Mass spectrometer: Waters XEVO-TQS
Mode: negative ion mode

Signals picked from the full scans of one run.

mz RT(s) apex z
410.761 528 9.9e6 -
168.331 528 9.6e6 -
323.168 528 8.4e6 -
212.646 530 1.4e7 -
341.481 530 1.2e7 -
147.198 530 1.1e7 -
299.348 530 9.0e6 -
395.650 530 8.8e6 -
692.019 530 8.8e6 -
323.232 530 8.5e6 -
322.912 530 8.4e6 -
213.222 532 1.3e7 -
396.483 532 1.2e7 -
147.006 532 1.1e7 -
424.015 532 1.1e7 -
423.823 532 9.5e6 -
692.083 532 9.2e6 -
299.412 532 7.6e6 -
424.207 534 1.1e7 -
692.276 534 9.7e6 -
423.887 534 8.7e6 -
127.025 534 8.5e6 -
396.803 534 8.3e6 -
169.676 534 8.3e6 -
423.695 534 7.2e6 -
310.490 536 1.4e7 -
313.564 536 1.3e7 -
224.620 536 1.3e7 -
313.692 536 1.2e7 -
212.582 536 1.1e7 -
227.054 536 1.0e7 -
126.641 536 8.8e6 -
645.476 536 8.7e6 -
298.452 538 1.3e7 -
213.286 538 1.2e7 -
691.507 538 1.2e7 -
61.317 538 1.2e7 -
226.542 538 1.1e7 -
126.705 538 1.1e7 -
341.609 538 1.1e7 -
